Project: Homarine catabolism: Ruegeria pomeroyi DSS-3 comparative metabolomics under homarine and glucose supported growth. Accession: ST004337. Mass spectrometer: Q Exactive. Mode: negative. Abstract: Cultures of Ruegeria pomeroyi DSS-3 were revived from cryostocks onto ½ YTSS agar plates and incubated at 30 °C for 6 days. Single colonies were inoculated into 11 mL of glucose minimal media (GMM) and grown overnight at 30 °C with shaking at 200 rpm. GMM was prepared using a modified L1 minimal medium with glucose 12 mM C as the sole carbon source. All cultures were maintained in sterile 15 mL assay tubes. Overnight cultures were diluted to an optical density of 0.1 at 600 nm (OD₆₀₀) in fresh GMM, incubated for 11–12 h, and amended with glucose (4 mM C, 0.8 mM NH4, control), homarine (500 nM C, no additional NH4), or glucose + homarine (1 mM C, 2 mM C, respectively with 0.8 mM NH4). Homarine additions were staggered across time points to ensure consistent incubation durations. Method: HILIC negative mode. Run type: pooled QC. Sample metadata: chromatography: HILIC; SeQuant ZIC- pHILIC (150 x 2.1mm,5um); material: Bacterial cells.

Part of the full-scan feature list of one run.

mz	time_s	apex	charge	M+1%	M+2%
133.0590	632	4.0e4	-	-	-
123.8436	632	3.6e4	-	-	-
194.9053	633	1.8e5	-	-	-
237.0614	634	7.5e4	-	-	-
195.9054	634	3.6e4	-	-	-
122.9664	635	5.3e4	-	-	-
371.8683	637	5.3e4	-	-	-
430.8352	638	3.4e4	-	-	-
95.9749	639	1.4e5	-	-	-
214.0803	639	1.2e5	-	-	-
294.8883	639	9.9e4	-	-	-
190.0729	639	8.2e4	-	-	-
110.0429	639	5.4e4	-	-	-
123.7970	639	3.3e4	-	-	-
61.9981	640	1.1e5	-	-	-
234.9322	640	1.0e5	-	-	-
195.0506	640	8.7e4	-	-	-
228.9315	640	3.4e4	-	-	-
336.8986	641	5.2e4	-	-	-
171.0668	642	2.2e5	-	-	-
118.0399	642	2.0e5	-	-	-
159.0667	642	1.5e5	-	-	-
235.9533	642	1.4e5	-	-	-
191.0556	642	1.2e5	-	-	-
210.0590	642	9.2e4	-	-	-
176.9285	642	3.8e4	-	-	-
131.0352	643	2.3e5	-	-	-
130.0400	643	2.2e5	-	-	-
157.0510	643	2.2e5	-	-	-
234.9214	643	1.9e5	-	-	-
186.0778	643	1.6e5	-	-	-
147.0666	643	1.2e5	-	-	-
189.0774	643	1.2e5	-	-	-
175.0616	643	1.1e5	-	-	-
149.0459	643	8.8e4	-	-	-
160.0507	643	8.1e4	-	-	-
216.0884	643	8.0e4	-	-	-
89.0133	643	6.7e4	-	-	-
225.0890	643	6.7e4	-	-	-
165.0773	643	6.5e4	-	-	-
133.0590	643	5.9e4	-	-	-
200.0936	643	5.3e4	-	-	-
117.0909	643	5.2e4	-	-	-
94.0286	643	5.1e4	-	-	-
184.0622	643	4.4e4	-	-	-
105.9348	643	3.6e4	-	-	-
61.0166	644	2.7e5	-	-	-
210.9133	644	5.8e4	-	-	-
167.0569	644	4.8e4	-	-	-
156.9507	645	5.2e4	-	-	-
163.0616	646	2.0e5	-	-	-
138.0662	646	1.1e5	-	-	-
173.0452	646	9.1e4	-	-	-
61.0368	646	5.6e4	-	-	-
61.0040	646	5.2e4	-	-	-
61.0266	646	5.1e4	-	-	-
112.0140	646	5.0e4	-	-	-
283.6373	646	3.8e4	-	-	-
98.0599	647	8.9e4	-	-	-
137.0346	647	7.0e4	-	-	-
186.0400	647	5.0e4	-	-	-
129.0545	647	3.3e4	-	-	-
61.0014	648	1.8e5	-	-	-
288.1201	648	1.2e5	-	-	-
254.9065	648	4.4e4	-	-	-
72.0079	648	4.1e4	-	-	-
134.9720	649	8.3e4	-	-	-
473.2827	649	4.7e4	-	-	-
143.0342	649	3.4e4	-	-	-
155.9460	649	3.2e5	-	-	-
205.1593	649	1.3e5	-	-	-
61.0267	649	4.7e4	-	-	-
187.0616	650	8.7e4	-	-	-
185.0824	650	6.9e4	-	-	-
161.0824	650	5.5e4	-	-	-
108.0385	650	4.0e4	-	-	-
133.0509	651	1.9e5	-	-	-
215.0324	652	4.2e4	-	-	-
123.8442	652	3.3e4	-	-	-
68.0130	653	3.1e5	-	-	-
92.0242	653	3.0e5	-	-	-
65.0132	653	2.9e5	-	-	-
66.0085	653	1.6e5	-	-	-
111.0551	653	1.5e5	-	-	-
108.0191	653	1.0e5	-	-	-
144.0557	653	9.4e4	-	-	-
177.0773	653	9.1e4	-	-	-
134.0713	653	7.2e4	-	-	-
123.0188	653	5.8e4	-	-	-
140.0455	653	4.2e4	-	-	-
123.7985	655	3.3e4	-	-	-
176.9283	657	4.2e4	-	-	-
89.0231	658	8.4e4	-	-	-
214.0803	659	1.3e5	-	-	-
362.9912	659	5.5e4	-	-	-
218.9630	659	5.3e4	-	-	-
129.0294	660	4.2e4	-	-	-
84.9894	661	3.5e4	-	-	-
131.0353	662	2.5e5	-	-	-
90.0085	662	8.4e4	-	-	-
